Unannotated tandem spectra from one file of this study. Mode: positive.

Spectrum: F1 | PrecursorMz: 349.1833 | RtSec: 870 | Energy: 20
 ProductMz  INTENSITY
=====================
  218.9695          1
  349.1831        100

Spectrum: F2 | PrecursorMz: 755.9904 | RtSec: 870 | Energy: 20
 ProductMz  INTENSITY
=====================
  218.9672          3
  414.9483          2
  560.9768          1
  717.6481          5
  717.9826          6
  718.3177          2
  749.9866          5
  750.3198          7
  750.6549          4
  750.9845          2
  755.9903        100

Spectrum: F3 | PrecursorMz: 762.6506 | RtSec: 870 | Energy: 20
 ProductMz  INTENSITY
=====================
   60.0448          6
  154.0501          6
  171.0767          7
  184.0737          6
  189.0873         58
  190.0911          3
  201.0874          5
  217.0822        100
  218.0856          6
  218.9702          4
  288.1192         26
  289.1226          3
  328.1620         10
  417.1617          6
  741.3182          4
  741.6509          5
  756.6455          4
  762.6508         51

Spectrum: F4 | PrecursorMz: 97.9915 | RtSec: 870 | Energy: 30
 ProductMz  INTENSITY
=====================
   55.9345         13
   56.9424          3
   56.9649        100
   70.0652          3
   72.9372          6

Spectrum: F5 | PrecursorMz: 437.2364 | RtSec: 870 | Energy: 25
 ProductMz  INTENSITY
=====================
   84.9595          2
  178.2292          3
  310.1590          2
  320.8308          2
  324.8229          3
  338.8414          3
  342.8341          2
  355.8013          2
  370.8130          5
  372.8070          2
  373.8442          2
  385.7785          3
  388.8235          3
  391.7822          3
  395.8056          2
  396.7894          4
  414.8026          8
  437.2359        100

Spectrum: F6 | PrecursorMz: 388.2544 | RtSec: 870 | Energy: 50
 ProductMz  INTENSITY
=====================
   56.9633          8
   57.0682          4
   80.9462          5
   84.9583         11
   87.0425          5
   89.0583        100
  121.0158          5
  133.0845          8
  147.0317          7
  165.0422          6
  167.0003          5
  185.0111         13
  191.0582          7
  192.9095          6
  210.9204          6
  265.8477          6
  280.8127          6
  310.8456          5

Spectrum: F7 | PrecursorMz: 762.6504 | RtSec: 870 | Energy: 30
 ProductMz  INTENSITY
=====================
   60.0450         16
  102.0555         10
  110.0718         12
  126.0554         12
  154.0503         22
  171.0768         23
  173.0924         12
  184.0736          9
  189.0874         97
  190.0911          6
  201.0874         12
  209.1037          6
  217.0823        100
  218.0858          7
  231.1245          9
  288.1193         20
  316.1142          5
  328.1619          7

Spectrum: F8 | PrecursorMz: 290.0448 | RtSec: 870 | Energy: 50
 ProductMz  INTENSITY
=====================
   55.9347         32
   56.9651         45
   67.0545         16
   72.9373         20
   84.9599         16
   90.9479         56
   95.0858         14
  108.9584         45
  116.9635         14
  127.9920         21
  133.9662         19
  134.9740         21
  134.9966         12
  151.9767        100
  158.9764         13
  161.9610         12
  166.8666         23
  205.0750         16

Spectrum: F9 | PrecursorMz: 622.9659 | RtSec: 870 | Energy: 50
 ProductMz  INTENSITY
=====================
   70.0656         32
   84.0448         81
   86.0968        100
   88.0395         13
  101.0713         26
  102.0553         37
  110.0716         38
  112.0872         12
  120.0811         17
  141.0662         14
  159.0767         21
  173.1287         30
  181.0609         32
  187.0714         22
  199.0715         21
  207.1245         13
  217.0822         13
  235.1194         24

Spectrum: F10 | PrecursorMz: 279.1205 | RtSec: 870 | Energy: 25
 ProductMz  INTENSITY
=====================
   57.0692          1
   80.9472          3
   81.0693          1
   95.0849          1
  149.0229         10
  183.9814          2
  191.1040          9
  192.0503          1
  207.0538          1
  232.9964          4
  233.0695          3
  233.1146          3
  237.9083          3
  251.0802          2
  255.8820          1
  256.0123          2
  261.1100          1
  279.1203        100

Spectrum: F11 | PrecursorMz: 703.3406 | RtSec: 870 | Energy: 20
 ProductMz  INTENSITY
=====================
   70.0656         12
  143.1182         10
  155.0818          9
  171.1132          8
  184.0736         13
  268.1660          4
  325.1874         10
  464.2141          5
  492.2307          4
  527.7502          6
  541.2507          9
  541.7519          4
  563.2832          6
  618.2877        100
  618.7893         59
  619.2903         15
  673.2929         11
  703.3406         23

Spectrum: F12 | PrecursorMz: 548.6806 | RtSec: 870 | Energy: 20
 ProductMz  INTENSITY
=====================
   87.0553          2
   89.0596          2
  120.0806          2
  133.0859          3
  177.1120          2
  218.9698          3
  253.1179          1
  434.1446          2
  482.1614          2
  496.1587          3
  496.6558          2
  503.3058          5
  505.1641          2
  505.6667          1
  539.6746          4
  540.1690          7
  540.6698          2
  548.6798        100

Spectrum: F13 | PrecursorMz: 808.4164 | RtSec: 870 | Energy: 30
 ProductMz  INTENSITY
=====================
   70.0657        100
   72.0814         17
   84.0814         11
   86.0969         20
   98.0605          6
  126.0553          6
  129.1027         19
  133.0612         18
  141.1026         50
  169.0976         25
  184.0734          8
  199.1081          7
  218.9703         16
  226.1556          8
  227.1032         10
  246.1450          8
  308.1976          7
  323.2079          8

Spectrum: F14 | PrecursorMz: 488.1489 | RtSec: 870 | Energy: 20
 ProductMz  INTENSITY
=====================
   70.0652          1
  178.2298          1
  218.9697          1
  227.0638         11
  228.0670          1
  253.0795          1
  294.1058          2
  296.1216          7
  297.1250          1
  404.9474          1
  422.9577          1
  488.1483        100

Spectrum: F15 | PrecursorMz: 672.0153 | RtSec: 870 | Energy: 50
 ProductMz  INTENSITY
=====================
   70.0655         65
   72.0811         10
   84.0447         65
   84.0812         57
   86.0968        100
  101.0713         18
  102.0553         53
  110.0716         98
  129.0662          9
  129.1024         51
  131.1182         13
  155.0817         16
  173.0924         38
  183.1495         14
  201.0872         14
  215.1395         11
  240.1345         12
  267.1091          9

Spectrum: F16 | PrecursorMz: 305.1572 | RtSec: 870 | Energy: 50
 ProductMz  INTENSITY
=====================
   55.9333         13
   56.9637         30
   67.0530          6
   81.0686          7
   84.9587        100
   91.0530          6
   93.0688          8
  102.9693         25
  111.8683         11
  120.9799         11
  163.8846         37
  176.9377          8
  180.8875         14
  181.8953         16
  182.8383         10
  191.8797          9
  226.8934         10
  305.1571         75

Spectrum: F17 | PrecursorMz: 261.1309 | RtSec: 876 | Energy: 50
 ProductMz  INTENSITY
=====================
   55.0540          9
   55.9341          9
   56.9646         69
   84.9595        100
   91.0540         11
   93.0571         34
  102.9701         24
  106.0649         12
  111.8917         21
  120.0805          8
  120.9806         11
  129.9023         33
  147.9128         33
  165.9234         49
  175.9078          8
  183.9340         20
  193.9184         11
  261.1308         22

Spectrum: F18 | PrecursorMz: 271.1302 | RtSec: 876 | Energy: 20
 ProductMz  INTENSITY
=====================
  135.0028          1
  231.0902          1
  248.9006          1
  248.9738          1
  249.1011          2
  249.1169          3
  266.9114          1
  271.1302        100

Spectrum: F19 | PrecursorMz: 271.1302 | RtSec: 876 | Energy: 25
 ProductMz  INTENSITY
=====================
   89.0597          1
  109.1011          1
  121.0647          1
  135.0028          1
  183.0777          1
  196.0857          1
  205.0908          1
  218.0987          1
  227.1040          1
  231.0903          1
  248.9007          1
  248.9739          2
  249.1170         14
  266.9113          1
  266.9848          1
  271.1302        100

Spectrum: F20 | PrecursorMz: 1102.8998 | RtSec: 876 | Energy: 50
 ProductMz  INTENSITY
=====================
   70.0657         88
   84.0449         70
   84.0813         59
   86.0969         79
  101.0714         53
  102.0554         25
  110.0718        100
  112.0874         20
  115.0870         21
  129.0662         17
  129.1027         52
  175.1194         15
  183.1495         18
  197.1289         23
  215.1394         36
  225.1238         14
  240.1346         17
  267.1094         17

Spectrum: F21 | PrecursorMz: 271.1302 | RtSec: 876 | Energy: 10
 ProductMz  INTENSITY
=====================
  135.0029          1
  231.0903          1
  248.9006          1
  249.1009          2
  266.9112          1
  271.1302        100

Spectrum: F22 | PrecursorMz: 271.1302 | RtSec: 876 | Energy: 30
 ProductMz  INTENSITY
=====================
   84.9597          2
   89.0597          6
  135.0028          2
  161.0646          3
  174.0725          2
  183.0777          4
  196.0856          3
  205.0908          4
  207.0539          2
  218.0985          3
  227.1040         10
  231.0903          2
  233.0697          4
  240.1118          2
  248.9739          3
  249.1170         42
  251.0801          4
  271.1302        100

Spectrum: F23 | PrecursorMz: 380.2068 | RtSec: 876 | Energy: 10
 ProductMz  INTENSITY
=====================
  275.1275          1
  380.2066        100

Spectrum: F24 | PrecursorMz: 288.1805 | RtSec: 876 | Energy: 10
 ProductMz  INTENSITY
=====================
   90.9765          2
  116.0706          4
  201.0071          1
  212.1281          1
  220.9344          5
  230.1387          8
  242.0052          1
  247.0125          7
  247.0625          2
  247.8923          3
  252.1593          1
  264.8723          1
  265.0226          3
  265.9031         10
  269.2262          1
  270.1701          2
  288.1805        100

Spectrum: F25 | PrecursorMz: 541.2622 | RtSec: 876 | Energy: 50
 ProductMz  INTENSITY
=====================
   56.9639          9
   70.0643          5
  119.0007         11
  137.0112          9
  145.0164          5
  163.0270         62
  181.0376         21
  189.0426         27
  207.0532        100
  225.0637          5
  233.0689         85
  234.0724          5
  251.0795         73
  259.0845          8
  277.0952         53
  303.1108          7
  321.1216         11
  365.1475          5

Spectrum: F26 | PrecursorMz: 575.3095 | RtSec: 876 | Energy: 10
 ProductMz  INTENSITY
=====================
  575.0636          4
  575.3096         87
  575.5032          1
  575.5599        100

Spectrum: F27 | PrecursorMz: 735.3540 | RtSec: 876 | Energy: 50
 ProductMz  INTENSITY
=====================
   70.0655        100
   72.0812         25
   84.0448         20
   86.0968         10
  101.0713         16
  102.0553         14
  110.0716          4
  132.1021          5
  197.1285          6
  199.1080         28
  200.1029          5
  201.1234          8
  213.0872          6
  227.1029         19
  229.1185          9
  240.0983          8
  243.1340         11
  258.1084          5

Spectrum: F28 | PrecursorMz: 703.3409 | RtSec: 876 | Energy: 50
 ProductMz  INTENSITY
=====================
   70.0655        100
   86.0968         12
  110.0716         54
  127.0869         18
  143.1182          6
  155.0817         19
  182.0813          3
  184.0735          4
  195.0767          4
  209.1036          7
  213.0872         13
  253.0935          3
  310.1399          9
  312.1552          4
  350.1460          7
  352.1251          5
  421.1837          3
  621.2880          4

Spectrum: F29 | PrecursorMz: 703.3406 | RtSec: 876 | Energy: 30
 ProductMz  INTENSITY
=====================
   70.0654        100
   86.0967         10
  110.0716         19
  127.0868         18
  143.1182         23
  155.0816         64
  171.1129          8
  182.0813         13
  184.0734         22
  252.1340         11
  415.1959          7
  418.2084         10
  421.1832          6
  464.2138         14
  492.2227         11
  541.2507         12
  563.2828          6
  673.2939         18

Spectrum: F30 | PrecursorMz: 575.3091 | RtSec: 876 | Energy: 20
 ProductMz  INTENSITY
=====================
   86.0966          1
  204.0980          2
  503.3061          3
  524.5371          1
  524.7905          3
  525.0422          2
  570.8064          1
  571.0567          2
  571.3060          1
  575.3095        100

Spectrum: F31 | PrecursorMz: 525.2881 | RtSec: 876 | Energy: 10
 ProductMz  INTENSITY
=====================
  525.2879        100

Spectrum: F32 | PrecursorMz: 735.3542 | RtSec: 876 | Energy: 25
 ProductMz  INTENSITY
=====================
   70.0656         16
   86.0968          7
  101.0712          4
  132.1020          4
  199.1079         10
  227.1028         48
  229.1187          5
  243.1341          6
  261.1446          5
  340.1865          6
  357.1770          9
  358.1974        100
  359.2009         14
  428.2138         19
  453.1984          6
  527.2820         11
  584.2925         21
  585.2956          7

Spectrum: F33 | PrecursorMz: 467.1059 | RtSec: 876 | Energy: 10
 ProductMz  INTENSITY
=====================
  178.2276          1
  218.9691          1
  291.0738          2
  426.8688          1
  426.9440          3
  444.9533          3
  467.1057        100

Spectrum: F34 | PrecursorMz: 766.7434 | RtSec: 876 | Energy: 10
 ProductMz  INTENSITY
=====================
  766.4164          7
  766.7436         88
  767.0774        100

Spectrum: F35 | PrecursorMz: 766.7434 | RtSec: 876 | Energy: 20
 ProductMz  INTENSITY
=====================
  186.0635          2
  661.0379          1
  699.0463          6
  699.3830          7
  699.7186          5
  700.0538          2
  760.7397          4
  761.0729          4
  761.4073          4
  761.7400          2
  766.7436        100

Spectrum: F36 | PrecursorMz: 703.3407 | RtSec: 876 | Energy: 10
 ProductMz  INTENSITY
=====================
  184.0737          1
  618.2871          5
  618.7891          3
  703.3404        100

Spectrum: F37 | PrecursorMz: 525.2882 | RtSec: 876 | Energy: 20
 ProductMz  INTENSITY
=====================
  525.2880        100

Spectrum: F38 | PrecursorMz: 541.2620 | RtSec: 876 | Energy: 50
 ProductMz  INTENSITY
=====================
   70.0655        100
   84.0448         23
   84.0811         23
   86.0967         18
  101.0711         10
  110.0716         74
  120.0810          8
  129.1024         12
  136.0759          7
  163.0281         28
  181.0387         11
  185.0925          8
  189.0436         12
  207.0543         48
  213.0871         23
  233.0699         37
  251.0804         37
  277.0960         22

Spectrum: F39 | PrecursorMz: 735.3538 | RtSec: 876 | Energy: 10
 ProductMz  INTENSITY
=====================
  132.1020          4
  227.1027          4
  357.1777          4
  358.1974         72
  359.2003         10
  428.2133         11
  527.2822        100
  528.2850         24
  584.2921         64
  585.2963         18
  656.3237         22
  657.3281          5
  713.3340         22
  714.3373          6
  735.3523         17

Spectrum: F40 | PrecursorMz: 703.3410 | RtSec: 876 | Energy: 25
 ProductMz  INTENSITY
=====================
   70.0656         86
  143.1182         33
  155.0818         60
  171.1131         19
  182.0813         14
  184.0736         35
  252.1345         13
  325.1873         13
  464.2133         27
  492.2304         20
  527.7511         21
  541.2505         39
  541.7522         19
  563.2820         22
  618.2878        100
  618.7892         61
  619.2905         13
  673.2933         39

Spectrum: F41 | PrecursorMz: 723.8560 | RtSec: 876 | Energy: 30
 ProductMz  INTENSITY
=====================
   70.0656         15
   74.0241         16
   84.0448         18
   86.0969         36
  101.0713         36
  120.0812         79
  166.0535        100
  213.0873         30
  221.1287         21
  259.0749         20
  276.1014         69
  276.1345         35
  277.0856         81
  294.1119         57
  365.1937         21
  406.1432         20
  441.1804         15
  493.2512         26

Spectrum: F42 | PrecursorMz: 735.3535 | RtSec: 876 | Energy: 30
 ProductMz  INTENSITY
=====================
   70.0655         46
   72.0812         10
   86.0968         10
  101.0713         10
  184.0735          7
  199.1079         30
  227.1029         84
  228.1063          7
  229.1185         12
  243.1342         15
  261.1446          7
  340.1868          8
  357.1771         14
  358.1974        100
  359.2006         13
  428.2142         22
  527.2825          7
  584.2921         12

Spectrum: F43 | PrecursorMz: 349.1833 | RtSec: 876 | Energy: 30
 ProductMz  INTENSITY
=====================
  349.1831        100

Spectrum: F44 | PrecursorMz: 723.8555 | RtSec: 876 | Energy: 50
 ProductMz  INTENSITY
=====================
   56.0498         14
   70.0654         46
   74.0240         19
   84.0447         45
   86.0967         55
  101.0712         21
  102.0553         17
  110.0716        100
  120.0810        100
  155.0929         19
  166.0536         23
  212.1031         21
  213.0872         53
  221.1287         13
  252.1091         12
  266.1249         18
  276.1012         16
  365.1935         23

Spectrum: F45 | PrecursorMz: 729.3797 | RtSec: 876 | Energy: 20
 ProductMz  INTENSITY
=====================
  729.3793         86
  729.7132        100

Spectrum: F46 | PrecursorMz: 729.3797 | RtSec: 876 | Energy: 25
 ProductMz  INTENSITY
=====================
  311.1329          1
  615.7933          2
  616.2968          1
  642.9954          1
  691.6834          2
  692.0200          2
  692.3535          1
  723.7081          1
  729.3795        100

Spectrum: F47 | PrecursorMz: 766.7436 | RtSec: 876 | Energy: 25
 ProductMz  INTENSITY
=====================
  158.0685          2
  186.0636          3
  319.1247          2
  656.7105          2
  660.7046          3
  661.0386          3
  661.3732          2
  667.0432          2
  699.0466         19
  699.3823         26
  699.7181         18
  700.0529          6
  760.7396          8
  761.0733         12
  761.4061         11
  761.7384          5
  762.0736          2
  766.7439        100

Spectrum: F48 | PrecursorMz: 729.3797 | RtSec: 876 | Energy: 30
 ProductMz  INTENSITY
=====================
   70.0623          2
   86.0936          2
  243.1314          2
  283.1379          3
  311.1330          6
  382.1707          1
  615.7928          5
  616.2955          3
  642.9942          4
  643.3286          4
  643.6632          2
  691.6843         11
  692.0185         12
  692.3526          8
  692.6879          3
  723.7077          3
  724.0450          2
  729.3794        100

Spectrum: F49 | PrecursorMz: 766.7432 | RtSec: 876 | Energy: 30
 ProductMz  INTENSITY
=====================
   84.0811          8
  129.1025         12
  147.0766         10
  319.1247         11
  660.7045         11
  661.0382          9
  666.7074          7
  693.3751          9
  693.7116          9
  699.0463         57
  699.3822         66
  699.7173         45
  700.0524         16
  760.7395         17
  761.0711         28
  761.4045         26
  761.7375         13
  766.7439        100

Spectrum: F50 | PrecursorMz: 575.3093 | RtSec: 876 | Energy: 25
 ProductMz  INTENSITY
=====================
   86.0967          2
   90.0552          4
  115.0504          3
  127.0504          2
  133.0861          3
  147.0765          3
  204.0981          6
  319.1243          2
  492.7850          2
  503.3056          3
  524.5365          5
  524.7901          9
  525.0405          6
  525.2944          4
  570.8068          5
  571.0575          6
  571.3080          3
  575.3096        100

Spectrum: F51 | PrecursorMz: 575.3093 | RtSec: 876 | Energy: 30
 ProductMz  INTENSITY
=====================
   70.0291         14
   84.0812         27
   86.0968         20
   90.0553         46
  102.0552         24
  115.0506         31
  127.0505         23
  129.1026         16
  133.0862         13
  147.0767         46
  203.0666         15
  204.0981         32
  309.1556         16
  524.7905         21
  525.0419         16
  570.8070         14
  571.0570         17
  575.3104        100

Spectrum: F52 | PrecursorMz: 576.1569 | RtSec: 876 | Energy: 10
 ProductMz  INTENSITY
=====================
  173.0919          8
  201.0869         13
  573.8678          1
  574.0129          2
  574.2952          2
  576.1568        100

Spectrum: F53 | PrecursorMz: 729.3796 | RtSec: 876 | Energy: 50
 ProductMz  INTENSITY
=====================
   60.0416          9
   70.0624        100
   72.0781         17
   84.0417         26
   86.0938         31
   95.0577         13
  101.0683         18
  112.0843         31
  115.0840         29
  120.0782         22
  129.0632         11
  155.0791         42
  183.0741         29
  212.1007         12
  227.1117         10
  254.1479         17
  283.1380         21
  311.1332         25

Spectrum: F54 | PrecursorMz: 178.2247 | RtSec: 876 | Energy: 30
 ProductMz  INTENSITY
=====================
   55.0544         33
   55.9346         91
   56.9650         82
   67.0544         28
   80.0496         54
   81.0700         29
   90.9716         41
   91.0543         25
   95.0857         36
  105.0700         44
  114.9716        100
  125.0190         23
  127.9799         21
  132.0809         27
  132.9588         23
  145.9905         29
  150.0663         24
  161.1073         23

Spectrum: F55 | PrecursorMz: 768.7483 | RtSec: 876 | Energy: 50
 ProductMz  INTENSITY
=====================
   70.0656         60
   84.0449         33
   84.0812         67
   86.0969        100
  101.0713         22
  102.0554         32
  110.0717         65
  116.0710         81
  129.1026         48
  131.1182         14
  155.0820         11
  173.0924         33
  201.0873         29
  203.1030         16
  215.1395          8
  240.1346         12
  242.1501          8
  267.1088         11

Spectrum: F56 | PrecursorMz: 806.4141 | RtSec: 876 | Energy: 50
 ProductMz  INTENSITY
=====================
   70.0650         35
   84.0443         22
   84.0806         23
   86.0963         20
   91.0541          7
   96.0442          7
   98.0599          6
  126.0548         24
  129.1021         60
  136.0756        100
  138.0548         23
  144.0652         18
  186.0764          6
  226.1549          9
  227.1025         10
  255.1449          9
  298.1397          7
  299.1389         22

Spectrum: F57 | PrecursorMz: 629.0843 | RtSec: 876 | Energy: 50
 ProductMz  INTENSITY
=====================
   56.0498          8
   70.0655         22
   84.0447         40
   84.0812        100
   86.0968         33
  102.0553         24
  112.0873         10
  115.0869          7
  129.1025         92
  130.0503          8
  158.0927          7
  167.0818         23
  175.1192          7
  211.1192          6
  215.1394          7
  286.1509          9
  288.2032          8
  416.2618          6

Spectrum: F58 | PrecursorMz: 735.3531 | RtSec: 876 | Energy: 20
 ProductMz  INTENSITY
=====================
   70.0654          6
   86.0966          6
  132.1019          5
  184.0735          4
  227.1028         26
  229.1184          3
  357.1769          8
  358.1972        100
  359.2006         16
  428.2134         18
  453.1988          6
  499.2867          4
  527.2820         22
  528.2862          5
  584.2920         34
  585.2956          9
  656.3259          7
  713.3352          6

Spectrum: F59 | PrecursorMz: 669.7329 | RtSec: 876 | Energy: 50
 ProductMz  INTENSITY
=====================
   70.0656        100
   84.0448         85
   84.0812         41
   86.0968         91
  101.0713         29
  102.0553         26
  110.0717         35
  112.0872         11
  115.0869          9
  129.0661         11
  129.1026         26
  157.0974         10
  175.1193          9
  183.1494         18
  197.1288         22
  207.1493         14
  215.1391         29
  246.1561         17

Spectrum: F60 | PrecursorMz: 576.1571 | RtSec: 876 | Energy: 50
 ProductMz  INTENSITY
=====================
   70.0656         65
   72.0812         10
   83.0607          7
   84.0448         71
   84.0812         55
   86.0968        100
  101.0713         15
  102.0553         41
  110.0717         79
  112.0872          7
  129.0661          7
  129.1025         40
  131.1183          8
  155.0816         10
  173.0922         23
  183.1495          8
  197.1285         11
  240.1346          7

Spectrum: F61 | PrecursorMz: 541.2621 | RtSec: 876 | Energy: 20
 ProductMz  INTENSITY
=====================
  541.2608        100

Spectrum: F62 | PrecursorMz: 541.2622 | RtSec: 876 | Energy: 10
 ProductMz  INTENSITY
=====================
  541.2606        100

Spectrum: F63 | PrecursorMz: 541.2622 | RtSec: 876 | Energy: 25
 ProductMz  INTENSITY
=====================
   86.0965          1
  277.0956          1
  497.2263          1
  541.2610        100

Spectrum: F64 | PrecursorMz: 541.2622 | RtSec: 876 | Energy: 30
 ProductMz  INTENSITY
=====================
   70.0646          1
   86.0965          1
  110.0707          1
  233.0692          1
  251.0796          1
  277.0957          4
  303.1112          1
  321.1216          2
  347.1374          1
  497.2262          2
  541.2611        100

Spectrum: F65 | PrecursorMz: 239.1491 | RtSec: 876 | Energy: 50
 ProductMz  INTENSITY
=====================
   55.0171         17
   55.0534         11
   55.9336         28
   56.9640         83
   67.0535         16
   79.0535         12
   84.9590         64
   89.0591        100
   91.0536         16
   95.0849         20
  102.9697         15
  105.0693         16
  108.0563         12
  123.0799         21
  192.9108         15
  197.0807         11
  198.0007         21
  210.9216         18

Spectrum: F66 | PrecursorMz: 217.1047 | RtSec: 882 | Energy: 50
 ProductMz  INTENSITY
=====================
   55.9340        100
   56.9644         16
   60.0440          6
   72.9368         18
   74.9305          5
   84.9593          7
   90.9474         28
   96.9605          4
  104.9868         15
  107.9501          5
  113.9633          4
  114.9712         52
  118.9423          7
  131.9740          6
  132.9818          8
  135.9451          7
  136.9529          6
  148.9768          5

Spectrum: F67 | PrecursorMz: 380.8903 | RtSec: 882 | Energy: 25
 ProductMz  INTENSITY
=====================
   70.0652          6
  120.0807        100
  121.0841          7
  129.1022          5
  226.1549          3
  267.1491         20
  268.1526          3
  295.1440          4
  350.2290         17
  350.7305          5

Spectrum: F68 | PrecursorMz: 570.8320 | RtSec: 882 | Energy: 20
 ProductMz  INTENSITY
=====================
  120.0801          2
  267.1487          3
  295.1436          9
  296.1470          1
  350.2287          2
  423.7629          6
  424.2647          2
  442.2119          3
  521.2965          1
  570.8314        100

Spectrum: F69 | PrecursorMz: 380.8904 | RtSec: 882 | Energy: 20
 ProductMz  INTENSITY
=====================
   70.0650          3
  120.0808        100
  121.0840          7
  129.1021          4
  226.1548          2
  267.1492         25
  268.1525          4
  295.1440          8
  301.7027          2
  350.2291         24
  350.7304         10
  380.8902          5

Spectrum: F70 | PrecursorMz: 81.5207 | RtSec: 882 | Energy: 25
 ProductMz  INTENSITY
=====================
   53.0387          4
   54.0339          4
   56.9649        100
   79.0180          4
   79.0544          2

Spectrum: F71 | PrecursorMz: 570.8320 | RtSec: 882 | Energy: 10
 ProductMz  INTENSITY
=====================
  570.8313        100

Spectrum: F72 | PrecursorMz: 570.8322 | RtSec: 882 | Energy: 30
 ProductMz  INTENSITY
=====================
   70.0647          8
   86.0960          3
  120.0803         96
  121.0837          6
  129.1018          5
  217.1331          3
  226.1546          6
  267.1488        100
  268.1523         14
  295.1437         92
  296.1472         15
  350.2288         21
  350.7303          7
  423.7630         19
  424.2648          8
  442.2120          4
  474.3031         10
  570.8319         10

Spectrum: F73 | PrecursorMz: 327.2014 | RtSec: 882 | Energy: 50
 ProductMz  INTENSITY
=====================
   56.9637         16
   57.0688          8
   72.0798         17
   81.0687          5
   84.9587         27
   89.0588        100
   98.9832         10
  102.9692          8
  175.9072          7
  176.9376         13
  193.9178          5
  198.9196          5
  201.0792         14
  219.0899          7
  234.8990          6
  245.0693          7
  252.9100          9
  263.9049          7

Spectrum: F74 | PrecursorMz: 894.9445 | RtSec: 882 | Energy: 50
 ProductMz  INTENSITY
=====================
   60.0429         12
   70.0636        100
   72.0793         36
   86.0949         35
  112.0854         23
  115.0851         21
  120.0793         22
  129.0644          9
  155.0801         51
  183.0751         28
  212.1017         13
  226.1537          9
  227.1126          9
  254.1486         14
  283.1389         26
  284.1332          8
  311.1339         28
  382.1713          8

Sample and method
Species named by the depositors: Homo sapiens
Dataset: Recurrent unidentified spectra of human plasma (consensus spectra)
